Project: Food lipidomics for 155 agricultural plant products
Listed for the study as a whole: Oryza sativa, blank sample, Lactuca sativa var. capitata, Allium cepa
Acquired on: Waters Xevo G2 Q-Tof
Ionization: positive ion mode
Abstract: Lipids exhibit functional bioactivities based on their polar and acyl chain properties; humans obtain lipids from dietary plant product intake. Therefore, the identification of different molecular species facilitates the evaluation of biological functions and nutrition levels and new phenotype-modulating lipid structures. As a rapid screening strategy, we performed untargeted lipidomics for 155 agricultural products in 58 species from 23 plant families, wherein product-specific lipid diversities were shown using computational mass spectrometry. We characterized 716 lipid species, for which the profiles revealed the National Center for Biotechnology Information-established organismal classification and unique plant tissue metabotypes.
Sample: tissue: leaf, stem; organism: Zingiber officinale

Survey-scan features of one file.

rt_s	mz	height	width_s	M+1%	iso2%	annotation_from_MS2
15	535.1434	2.0e3	6	-	-
15	385.1218	1.8e3	2	-	-
15	429.1278	7.9e3	3	-	-
16	413.1349	7.1e3	3	-	-
16	469.1252	2.5e3	7	-	-
16	371.1463	2.1e3	10	-	-
18	471.1396	5.1e4	7	29	16
18	456.1497	5.7e3	6	-	-
18	531.1614	2.8e3	7	26	-
18	517.1697	2.1e3	7	-	-
20	450.2105	7.0e4	9	26	6
20	373.1628	4.0e4	9	21	-
20	357.1680	2.6e4	10	22	-
20	313.1424	8.0e3	10	-	-
20	297.1474	6.9e3	11	18	-
20	355.1546	5.5e3	9	-	-
20	446.1811	5.1e3	11	-	-
20	149.0595	3.8e3	12	13	-
20	433.1877	3.6e3	8	-	-
20	153.1274	3.2e3	8	-	-
20	311.1273	3.1e3	10	-	-
20	510.2422	2.3e3	13	-	-
20	327.1575	2.1e3	9	-	-
20	315.1612	2.0e3	10	36	-
20	167.1064	1.9e3	11	-	-
22	434.2161	2.6e4	10	25	-	C23H32NO7+
22	494.2370	1.6e4	8	-	-	C25H36NO9+
22	464.2292	1.2e4	9	-	-
22	417.1897	8.3e3	9	-	-
22	508.2537	8.0e3	10	31	-
22	401.1947	5.9e3	8	-	-
22	387.1793	5.7e3	10	-	-
24	341.1743	1.6e4	13	21	-	C21H25O4+
24	478.2424	1.4e4	9	-	-
24	418.2204	1.2e4	11	-	-
24	371.1839	3.8e3	14	-	-
24	249.1480	3.3e3	8	-	-
26	492.2585	3.3e3	10	26	-
26	263.1640	2.9e3	16	-	-
28	259.1684	4.6e3	10	-	-
